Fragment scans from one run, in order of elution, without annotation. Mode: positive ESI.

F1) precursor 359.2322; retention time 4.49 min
- Intense, 50-100%: 95.0871 133.1053 135.0478 201.1657 257.1488 279.1913 309.1472 317.2118 330.1919 357.2047

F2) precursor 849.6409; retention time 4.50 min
- Intense, 50-100%: 291.1635 309.1737 327.1821 579.3937
- Moderate, 10-50%: 292.1635 310.1781 315.1915 580.3960 581.3924
- Faint, 0-10%: 543.3765

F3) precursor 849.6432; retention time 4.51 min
- Intense, 50-100%: 309.1729 579.3930
- Moderate, 10-50%: 291.1629 292.1660 310.1763 327.1824 580.3948 581.3955
- Faint, 0-10%: 328.1857 345.1930

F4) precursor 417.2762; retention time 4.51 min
- Intense, 50-100%: 219.1342 327.1891 357.2014
- Moderate, 10-50%: 133.0593 228.0613 283.1364 285.2264 296.1306 317.2151 323.1904

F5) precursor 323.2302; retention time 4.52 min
- Intense, 50-100%: 133.9561 223.8760 245.1575 275.1676 305.2091 309.1679
- Moderate, 10-50%: 167.1040 188.1238 203.1036 241.1236

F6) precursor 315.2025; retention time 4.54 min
- Intense, 50-100%: 156.0761 172.1241 176.1102 235.0984 253.1161 272.1972 277.1410 279.2289 295.2259 313.1768

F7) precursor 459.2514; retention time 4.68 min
- Intense, 50-100%: 91.1051 135.1230 161.1011 244.1466 307.1426 315.0717 317.1356 375.2106 397.2006 399.2065

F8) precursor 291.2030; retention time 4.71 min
- Intense, 50-100%: 271.1711 289.1773
- Moderate, 10-50%: 109.0959 148.1057 154.9497 160.1375 162.0977 206.0929 207.1112 231.2048

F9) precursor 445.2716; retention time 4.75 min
- Intense, 50-100%: 383.2182
- Moderate, 10-50%: 129.0874 183.0994 323.1955 379.1448 384.2249 386.2417 401.2666 426.2970 443.2373

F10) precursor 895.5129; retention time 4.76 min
- Intense, 50-100%: 459.2342
- Moderate, 10-50%: 399.2131 460.2378
- Faint, 0-10%: 215.1495 339.1945 397.1952 400.2132 457.2216 461.2411 785.7938

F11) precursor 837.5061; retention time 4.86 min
- Intense, 50-100%: 459.2353
- Moderate, 10-50%: 399.2195 401.2304 460.2382
- Faint, 0-10%: 246.1186 343.9235 383.2181 400.2090 405.3068 475.2080

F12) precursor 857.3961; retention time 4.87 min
- Intense, 50-100%: 401.2326
- Moderate, 10-50%: 402.2314 419.1140 459.2349 476.2031
- Faint, 0-10%: 135.1174 394.1586 420.1040 477.1252 493.2813

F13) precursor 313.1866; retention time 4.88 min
- Intense, 50-100%: 293.2099
- Moderate, 10-50%: 105.0720 171.1022 185.8300 248.1424 255.1735 259.1715 261.2291 277.2008 294.2082

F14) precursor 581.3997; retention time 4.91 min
- Intense, 50-100%: 313.1758
- Moderate, 10-50%: 314.1782 561.3679
- Faint, 0-10%: 291.1969 292.1988 293.1981 315.1829 326.1666 562.3787 579.3470

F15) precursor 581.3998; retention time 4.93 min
- Intense, 50-100%: 313.1751
- Moderate, 10-50%: 314.1811 561.3746
- Faint, 0-10%: 291.1901 292.1945 310.2716 315.1862 331.1842 562.3749 579.3556

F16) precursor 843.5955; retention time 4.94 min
- Intense, 50-100%: 575.3622
- Moderate, 10-50%: 307.1583 313.1725 325.1682 343.1817 576.3640
- Faint, 0-10%: 308.1623 326.1735 577.3679 581.3807

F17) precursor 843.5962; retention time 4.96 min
- Intense, 50-100%: 575.3610
- Moderate, 10-50%: 307.1580 313.1743 325.1679 576.3644
- Faint, 0-10%: 308.1619 326.1714 343.1794 577.3665 581.3749

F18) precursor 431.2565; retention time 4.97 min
- Intense, 50-100%: 155.1093 263.1269 307.1555 325.1675 343.1734 385.1679
- Moderate, 10-50%: 52.0107 321.1636 328.8714 386.1745

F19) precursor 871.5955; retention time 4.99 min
- Intense, 50-100%: 313.1745 603.3611
- Moderate, 10-50%: 314.1767 604.3619
- Faint, 0-10%: 291.1915 315.1833 339.1899 597.3418 601.3344 605.3669

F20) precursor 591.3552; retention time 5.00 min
- Intense, 50-100%: 323.1318 323.2173 341.1419
- Moderate, 10-50%: 291.1956 307.1556 324.1293 324.2231 325.2344 342.1414 343.1445

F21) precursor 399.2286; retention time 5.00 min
- Intense, 50-100%: 339.1937
- Moderate, 10-50%: 273.1812 291.1924 325.1688 340.1945 357.2041
- Faint, 0-10%: 255.1746 256.1814 358.2051 367.1060

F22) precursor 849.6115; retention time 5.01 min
- Intense, 50-100%: 313.1754
- Moderate, 10-50%: 314.1782 581.3793
- Faint, 0-10%: 291.1927 315.1815 577.3674 582.3823 583.3856

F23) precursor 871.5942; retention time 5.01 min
- Intense, 50-100%: 313.1742
- Moderate, 10-50%: 314.1782 575.3493 603.3603 604.3694
- Faint, 0-10%: 291.1909 581.3682 597.3355 599.3466 607.3888

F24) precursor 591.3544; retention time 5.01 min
- Intense, 50-100%: 323.2186 341.1420
- Moderate, 10-50%: 291.1901 303.0996 323.1331 324.2254 325.2327 326.2352 339.1235 342.1428

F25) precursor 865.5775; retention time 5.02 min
- Intense, 50-100%: 597.3416
- Moderate, 10-50%: 313.1756 575.3626 576.3609 598.3498 599.3474 603.3580
- Faint, 0-10%: 307.1555 329.1489 581.3784

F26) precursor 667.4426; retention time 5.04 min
- Intense, 50-100%: 399.2140
- Moderate, 10-50%: 291.1946 313.1716 339.1919 340.1931 400.2161 401.2261 597.3488 665.3340
- Faint, 0-10%: 237.1082

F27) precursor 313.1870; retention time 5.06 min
- Intense, 50-100%: 235.1316 311.1761
- Moderate, 10-50%: 121.0985 199.1319 251.1968 263.2340 275.2036 279.2859 293.2120 307.1564

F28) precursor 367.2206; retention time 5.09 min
- Intense, 50-100%: 291.1938
- Moderate, 10-50%: 292.1980
- Faint, 0-10%: 231.1431 287.0952 325.1703 335.0830 335.1923 342.1422 365.1026 365.2228

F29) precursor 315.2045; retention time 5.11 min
- Intense, 50-100%: 313.1731
- Moderate, 10-50%: 133.1003 151.1141 156.0439 157.1004 261.2196 279.2300 281.1611 283.2051 299.1955

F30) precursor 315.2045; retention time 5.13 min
- Intense, 50-100%: 313.1753
- Moderate, 10-50%: 109.0667 143.0888 145.0985 160.1071 191.2017 209.1350 227.1485 279.2330 299.1982

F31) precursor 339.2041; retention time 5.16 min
- Intense, 50-100%: 337.2351
- Moderate, 10-50%: 323.1945
- Faint, 0-10%: 122.0600 175.0320 243.1306 255.0904 273.1860 298.1894 321.3190 337.1754

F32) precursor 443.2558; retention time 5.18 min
- Intense, 50-100%: 381.2045 383.2194
- Moderate, 10-50%: 382.2067 384.2263 399.2128 441.2534
- Faint, 0-10%: 133.1018 263.0919 361.2472 441.2228

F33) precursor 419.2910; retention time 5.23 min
- Intense, 50-100%: 105.0638 145.1032 161.0956 171.8944 182.1105 291.1971 299.7236 341.2118 404.2051 417.2685

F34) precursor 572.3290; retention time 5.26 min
- Intense, 50-100%: 127.0727 150.0519 169.0702 235.1052 278.1827 330.1398 352.1465 490.2274 495.0994 553.4141

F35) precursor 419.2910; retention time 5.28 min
- Intense, 50-100%: 417.2249 417.2597
- Moderate, 10-50%: 131.0859 224.1117 237.0886 268.0244 317.1784 341.2094 355.1705 403.3021

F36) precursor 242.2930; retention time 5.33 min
- Intense, 50-100%: 162.9757
- Moderate, 10-50%: 124.1222 127.1468 168.8249 183.1272 189.1326 198.1094 199.1921 211.0992 212.1301

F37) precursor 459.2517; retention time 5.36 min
- Intense, 50-100%: 399.2131
- Moderate, 10-50%: 339.1935 400.2172
- Faint, 0-10%: 135.0849 299.2026 340.1941 383.2086 385.2097 397.1986 401.2202

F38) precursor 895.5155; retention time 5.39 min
- Intense, 50-100%: 399.2118 400.2180 459.2353
- Moderate, 10-50%: 339.1963 460.2382 461.2339
- Faint, 0-10%: 217.1212 226.0252 415.2181 455.5266

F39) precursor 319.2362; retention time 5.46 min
- Intense, 50-100%: 242.2852 301.2125
- Moderate, 10-50%: 121.1034 137.0885 166.0846 187.1565 193.0667 201.1688 209.1208 299.2023

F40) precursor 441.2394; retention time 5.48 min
- Intense, 50-100%: 381.2041
- Moderate, 10-50%: 382.2071
- Faint, 0-10%: 293.2112 323.2087 367.2311 383.2077 384.2259 438.3554 438.4371 439.3638

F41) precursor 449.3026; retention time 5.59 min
- Intense, 50-100%: 135.0805 156.0780 171.0647 214.9191 309.9810 315.1935 340.1036 354.2713 363.2117 413.0885

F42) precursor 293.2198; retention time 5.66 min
- Intense, 50-100%: 291.1937
- Faint, 0-10%: 160.1350 198.0281 240.7717 243.7763 249.1598 273.2198 277.2137 282.1263 291.1506

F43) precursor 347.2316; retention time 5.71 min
- Intense, 50-100%: 145.0709 161.1312 180.0434 197.1555 248.1051 309.1724 345.1954 345.2473 345.2728
- Moderate, 10-50%: 217.1594

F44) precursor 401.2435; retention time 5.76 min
- Intense, 50-100%: 55.9045 92.0592 105.0660 145.1058 163.1508 176.0550 274.1547 287.7531 352.1989 399.2207

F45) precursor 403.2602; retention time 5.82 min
- Intense, 50-100%: 401.2269
- Moderate, 10-50%: 107.0848 305.2106 306.2178 321.1655 355.1141 363.1999 363.3209 365.1975 385.1393

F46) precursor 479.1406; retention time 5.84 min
- Intense, 50-100%: 417.1026 419.1025
- Moderate, 10-50%: 418.1067 420.1054 477.1226
- Faint, 0-10%: 337.1749 401.2253 435.1106 437.1146 438.1150

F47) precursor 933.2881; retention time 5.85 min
- Intense, 50-100%: 477.1252 479.1238
- Moderate, 10-50%: 417.1024 418.1065 419.1009 420.1049 478.1259 480.1258
- Faint, 0-10%: 279.1692 297.1826

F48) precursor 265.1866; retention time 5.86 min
- Intense, 50-100%: 95.0851 103.0178 110.0457 137.0278 143.0562 152.0697 152.1483 177.0756 229.1234 251.2021

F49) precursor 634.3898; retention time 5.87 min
- Intense, 50-100%: 317.2044 421.2274 449.2218 477.2556 562.3120
- Moderate, 10-50%: 236.1276 264.1225 343.2219 377.1992 449.2589

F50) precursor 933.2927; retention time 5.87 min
- Intense, 50-100%: 417.1008 419.1014 477.1247 479.1242
- Moderate, 10-50%: 161.1305 418.1077 420.1086 437.1100 478.1259 480.1287

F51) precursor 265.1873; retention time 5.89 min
- Intense, 50-100%: 135.1243 244.1402 245.2314 263.1275 263.2371
- Moderate, 10-50%: 140.9080 149.1344 157.1947 203.1125 221.8532

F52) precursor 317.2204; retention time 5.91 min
- Intense, 50-100%: 315.1920 315.2283
- Moderate, 10-50%: 143.0826 161.0943 167.0761 177.1622 189.1684 265.9208 301.2179 302.2158

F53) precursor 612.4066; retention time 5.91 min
- Intense, 50-100%: 196.1324 317.2081
- Moderate, 10-50%: 158.1160 168.1338 186.1522 214.1448 215.1451 286.1662 315.1907 320.2554

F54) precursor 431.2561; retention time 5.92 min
- Intense, 50-100%: 371.2190
- Moderate, 10-50%: 321.2384 372.2208 429.2181 429.2577
- Faint, 0-10%: 186.0583 317.2050 345.9861 368.2429 429.3303

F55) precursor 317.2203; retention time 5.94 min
- Intense, 50-100%: 315.1901
- Moderate, 10-50%: 49.9844 98.0006 119.0862 143.1303 215.1496 233.1993 235.1052 299.2043 315.2267

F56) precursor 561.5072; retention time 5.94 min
- Intense, 50-100%: 95.0843 109.0993 137.1328 219.1702 237.2188 265.1805 272.1750 293.2630 321.2423 373.3499

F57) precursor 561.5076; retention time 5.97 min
- Intense, 50-100%: 95.0855 137.1304 138.1366 159.1151 175.1163 199.1164 237.1848 321.2763 351.0235 543.4834

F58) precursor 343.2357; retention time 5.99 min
- Intense, 50-100%: 325.2124 341.2090
- Moderate, 10-50%: 263.1254 299.1993 341.2576
- Faint, 0-10%: 119.0832 175.0796 203.1042 271.0762 326.2155

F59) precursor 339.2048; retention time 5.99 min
- Intense, 50-100%: 149.0616 149.1031 175.1085 209.0807 248.1524 295.1528 323.0053 337.1762 337.2108 337.2437

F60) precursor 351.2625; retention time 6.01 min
- Intense, 50-100%: 105.0702 218.1785 303.1990 349.1810 349.2310
- Moderate, 10-50%: 137.1026 177.0971 197.0831 278.8240 294.8726

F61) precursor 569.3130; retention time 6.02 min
- Intense, 50-100%: 141.0570 191.1030 226.9469 233.1021 304.2351 318.2163 405.3633 439.1590 449.1574 521.2111

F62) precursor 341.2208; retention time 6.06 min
- Intense, 50-100%: 325.2143
- Moderate, 10-50%: 133.1009 177.0837 180.9578 223.1669 265.1791 275.7254 307.3062 339.1911 339.2477

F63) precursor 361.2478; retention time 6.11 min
- Intense, 50-100%: 137.0606 143.0826 190.0958 225.1737 226.9476 299.2147 301.2065 345.2296 359.2186
- Moderate, 10-50%: 298.9187

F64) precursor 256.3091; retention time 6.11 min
- Intense, 50-100%: 109.1043 135.1175 143.0922 155.2026 189.1594 197.0523 212.1390 233.1202 239.0860 239.1745

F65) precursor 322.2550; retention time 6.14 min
- Intense, 50-100%: 133.0322 198.0986 225.1409 284.8577 303.2316 305.2079
- Moderate, 10-50%: 157.1001 203.0419 304.2270 320.2296

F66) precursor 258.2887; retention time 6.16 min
- Intense, 50-100%: 256.3014
- Moderate, 10-50%: 109.0996 173.1317 256.2638
- Faint, 0-10%: 90.9743 121.1023 181.0200 189.1621 207.9232 239.2343

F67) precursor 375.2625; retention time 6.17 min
- Intense, 50-100%: 373.2339
- Moderate, 10-50%: 123.1159 149.0912 214.9167 234.1368 244.1223 277.2173 293.2127 337.1985 341.2122

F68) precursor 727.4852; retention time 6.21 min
- Intense, 50-100%: 123.0847 147.1171 255.1308 375.2592 385.2338 427.2420 449.1366 682.7964 708.2321 725.4523

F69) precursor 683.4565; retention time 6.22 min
- Intense, 50-100%: 171.1183 226.9571 265.1395 364.2747 375.2648 385.2338 409.1806 611.4424 645.3215 669.4909

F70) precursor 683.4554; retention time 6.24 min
- Intense, 50-100%: 213.0908 268.1190 363.2430 369.1868 381.1924 403.2341 404.2781 450.1363 594.4470 610.2172

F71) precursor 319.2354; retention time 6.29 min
- Intense, 50-100%: 317.2084
- Moderate, 10-50%: 142.1224 171.1259 221.0832 226.0703 233.1899 247.1656 274.1943 299.1008 301.2155

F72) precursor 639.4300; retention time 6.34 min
- Intense, 50-100%: 341.2057 342.2117
- Moderate, 10-50%: 199.0970 244.9838 305.0745 319.2223 341.0770 343.1456 465.3230 553.2968

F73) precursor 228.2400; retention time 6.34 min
- Intense, 50-100%: 168.0977 177.1064 186.1097 195.1117
- Moderate, 10-50%: 142.0491 159.0911 167.0350 193.1596 197.0636 197.1030

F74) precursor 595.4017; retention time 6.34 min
- Intense, 50-100%: 186.0964 255.1416 319.2207 349.2254 352.4086 464.9496 469.1859 509.2723 513.2957 593.3900

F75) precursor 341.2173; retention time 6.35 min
- Intense, 50-100%: 295.2281 301.1421 339.1905
- Moderate, 10-50%: 115.0769 192.0616 263.1826 277.1704 299.1700 307.2176 317.0424

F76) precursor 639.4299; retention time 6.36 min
- Intense, 50-100%: 341.2040
- Moderate, 10-50%: 342.2125 617.4360
- Faint, 0-10%: 263.0953 319.2272 320.2180 335.1853 339.1940 343.2171 359.2149

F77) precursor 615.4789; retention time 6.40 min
- Intense, 50-100%: 319.2244
- Moderate, 10-50%: 320.2272 612.3527
- Faint, 0-10%: 175.0743 247.0939 317.2111 332.2153 365.8600 511.7992 613.3688

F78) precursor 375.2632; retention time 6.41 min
- Intense, 50-100%: 373.2320
- Moderate, 10-50%: 129.0910 135.1131 186.1400 221.1400 257.2327 282.9668 296.7006 335.1929 371.2005

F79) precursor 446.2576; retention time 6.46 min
- Intense, 50-100%: 163.0777 223.1393 255.2184 301.1566 321.2060 359.2187 365.2117 406.2783 425.5179 428.2893

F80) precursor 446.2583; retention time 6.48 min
- Intense, 50-100%: 343.2457 349.1758 365.2136 385.2460 414.2793 428.2849 443.2225 444.2451 444.2755 444.3337

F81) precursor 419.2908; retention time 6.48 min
- Intense, 50-100%: 319.2240 335.1849 353.1961 417.2687
- Moderate, 10-50%: 102.0408 112.0509 171.0613 333.1644 335.2297 374.1635

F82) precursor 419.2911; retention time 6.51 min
- Intense, 50-100%: 293.1330 319.2249 320.2273 335.1868 341.2014 353.2025 380.2353 417.2564
- Moderate, 10-50%: 307.2296 417.2953

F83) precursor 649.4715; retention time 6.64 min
- Intense, 50-100%: 337.2359
- Moderate, 10-50%: 338.2388 499.6591
- Faint, 0-10%: 235.1396 270.3237 276.7317 343.2200 393.2082 628.3018 631.1352

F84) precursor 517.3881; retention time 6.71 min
- Intense, 50-100%: 201.0902 202.7954 249.1411 260.9342 264.0746 325.2543 330.1913 434.2938 438.3092 484.3027

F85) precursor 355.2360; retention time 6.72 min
- Intense, 50-100%: 227.1251 277.1386 277.2404 281.2460 288.9232 301.2182 321.2372 323.1961
- Moderate, 10-50%: 233.2237 282.3194

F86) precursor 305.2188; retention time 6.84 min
- Intense, 50-100%: 303.1943 303.2318
- Moderate, 10-50%: 159.1296 161.1341 191.1390 214.0624 216.0294 227.1222 232.1250 289.2188

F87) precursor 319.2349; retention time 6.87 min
- Intense, 50-100%: 133.1013 151.0952 317.2056
- Moderate, 10-50%: 134.0904 141.1329 157.0944 162.0450 204.1241 235.0146 254.1164

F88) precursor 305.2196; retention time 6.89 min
- Intense, 50-100%: 303.2285
- Moderate, 10-50%: 102.0913 302.2273 303.1921

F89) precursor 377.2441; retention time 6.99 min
- Intense, 50-100%: 375.2499
- Moderate, 10-50%: 152.1142 197.1390 205.1286 227.1070 236.1656 264.0938 281.1249 309.2032 375.1984

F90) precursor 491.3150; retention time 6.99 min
- Intense, 50-100%: 155.0960 162.9808 198.0911 201.1379 213.1722 222.1381 230.2004 256.1375 309.1548 352.7336

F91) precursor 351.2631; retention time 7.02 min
- Intense, 50-100%: 349.1792
- Moderate, 10-50%: 207.0971 318.6546 333.2831
- Faint, 0-10%: 220.1170 286.1321 309.1865 329.2082 337.1888 349.2981

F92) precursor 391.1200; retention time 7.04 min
- Intense, 50-100%: 389.2654
- Moderate, 10-50%: 349.1813
- Faint, 0-10%: 154.0892 225.0427 311.1109 335.3208 354.1971 361.2581 388.2585 389.1608

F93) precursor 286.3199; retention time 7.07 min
- Intense, 50-100%: 284.3301
- Faint, 0-10%: 95.0865 142.0729 144.1058 169.1017 205.9561 215.0302 234.1896 241.0542 243.0722

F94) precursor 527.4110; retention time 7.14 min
- Intense, 50-100%: 163.1208 208.9314 275.0953 291.1633 291.1973 296.1525 317.0499 329.1652 461.1005 525.3163

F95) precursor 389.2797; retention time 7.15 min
- Intense, 50-100%: 387.2467
- Moderate, 10-50%: 133.0874 157.1052 206.8912 320.8385 321.2664 350.1599 355.2314 382.0574 387.2832

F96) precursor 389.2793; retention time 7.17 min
- Intense, 50-100%: 387.2512
- Moderate, 10-50%: 105.0722 155.0663 189.1712 218.1932 219.0583 297.2043 321.2303 325.6790 382.3487

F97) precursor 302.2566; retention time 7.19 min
- Intense, 50-100%: 161.1059 167.0013 182.8902 234.7543 241.1547 245.1640 247.1967 250.1591 257.0582 280.7041

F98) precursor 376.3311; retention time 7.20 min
- Intense, 50-100%: 107.0847 151.0383 217.0009 227.1125 237.0865 279.2224 299.2382 301.1529 373.2350 374.1198

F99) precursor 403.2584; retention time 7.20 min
- Intense, 50-100%: 234.0969 401.2621
- Moderate, 10-50%: 122.0571 166.9987 302.2465 305.2070 321.2382 333.2430 382.7488 392.7332

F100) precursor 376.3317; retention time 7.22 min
- Intense, 50-100%: 45.9887 109.0999 267.1745 269.1918 307.2049 335.2113 358.2448 371.0316 374.1428 374.2292

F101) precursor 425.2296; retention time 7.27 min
- Intense, 50-100%: 311.2555 365.1926
- Moderate, 10-50%: 159.1196 160.9574 281.1387 288.9180 343.2319 385.1834 422.2948 423.2462

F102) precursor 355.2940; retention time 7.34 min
- Intense, 50-100%: 158.9614 207.1201 285.1938 293.9440 312.9068 313.1850 333.1630 335.2039 353.2062 353.2589

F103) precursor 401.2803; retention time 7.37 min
- Intense, 50-100%: 234.0936 399.3092
- Moderate, 10-50%: 69.8951 122.0978 179.0813 194.0501 235.0951 302.2437 305.2216 343.2032

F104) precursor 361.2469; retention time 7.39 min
- Intense, 50-100%: 158.9623 183.1131 293.2048 315.1941 328.2620 343.6807
- Moderate, 10-50%: 235.1272 273.1462 286.3120 306.7107

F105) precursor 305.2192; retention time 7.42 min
- Intense, 50-100%: 303.2270
- Moderate, 10-50%: 93.0721 123.0781 145.1060 167.0814 181.0999 183.1221 211.0218 292.6999 303.1450

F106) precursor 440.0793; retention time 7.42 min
- Intense, 50-100%: 438.0667
- Moderate, 10-50%: 115.0342 147.0808 279.1000 293.2142 305.2177 338.2001 352.9019 409.2794 409.6780

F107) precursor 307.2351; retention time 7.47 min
- Intense, 50-100%: 305.2091
- Moderate, 10-50%: 277.2201 289.2240 305.1566
- Faint, 0-10%: 95.0815 107.0830 111.1237 163.1141 190.8831 262.1313

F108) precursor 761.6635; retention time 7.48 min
- Intense, 50-100%: 262.1768 392.3140
- Moderate, 10-50%: 222.1786 319.2397 393.3148
- Faint, 0-10%: 263.1819 357.2352 358.2495 394.3199 462.3231

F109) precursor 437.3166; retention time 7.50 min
- Intense, 50-100%: 402.0922 404.0901 435.2760
- Moderate, 10-50%: 134.8517 323.1808 336.2686 392.2691 435.2375 435.3036 435.7961

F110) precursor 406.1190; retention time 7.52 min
- Intense, 50-100%: 404.1078
- Moderate, 10-50%: 368.1303 370.1281
- Faint, 0-10%: 278.1491 307.2232 365.1451 369.1338 371.1305 372.1266 403.2811

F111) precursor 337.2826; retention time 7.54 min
- Intense, 50-100%: 319.2984 335.2551
- Moderate, 10-50%: 123.1172 135.1127 151.1160 151.1542 175.1478 235.1309 301.2854 302.2922

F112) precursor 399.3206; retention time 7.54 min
- Intense, 50-100%: 109.1041 157.1048 174.1274 199.0293 203.1805 259.2006 320.2248 331.2307 347.7389 371.7335

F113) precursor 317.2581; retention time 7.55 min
- Intense, 50-100%: 315.2260
- Moderate, 10-50%: 97.1028 111.1179 133.0985 219.1404 241.2005 257.1913 274.1316 279.9180 286.2225

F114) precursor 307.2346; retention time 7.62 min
- Intense, 50-100%: 305.2094 305.2472
- Moderate, 10-50%: 95.0846 107.0871 165.1271 221.1590 259.2436 267.1632 277.2173 305.1560

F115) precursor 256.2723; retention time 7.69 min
- Intense, 50-100%: 87.9998 111.0838 125.0931 170.0111 184.1307 213.1403 217.1538 232.0187 233.0656 249.8639

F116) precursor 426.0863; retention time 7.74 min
- Intense, 50-100%: 424.0732
- Moderate, 10-50%: 107.0829 169.0990 215.1701 233.2115 244.0907 301.1801 308.2563 371.6612 406.2293

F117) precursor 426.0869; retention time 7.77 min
- Intense, 50-100%: 424.0731
- Faint, 0-10%: 159.0841 217.9638 289.3589 301.1211 325.2192 325.2745 367.2924 387.2443 393.2742

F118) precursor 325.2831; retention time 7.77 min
- Intense, 50-100%: 153.0925 177.1314 283.1671 286.3069 286.3405 316.7906 322.7664 323.3628
- Moderate, 10-50%: 271.2432 307.2156

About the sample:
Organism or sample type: Cyanobacteria
MS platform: maXis
Preparation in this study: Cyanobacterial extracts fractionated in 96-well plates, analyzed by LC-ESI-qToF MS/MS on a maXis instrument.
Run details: method: LC-ESI-qToF MS/MS, maXis
Study: Cyanobacteria
Accession: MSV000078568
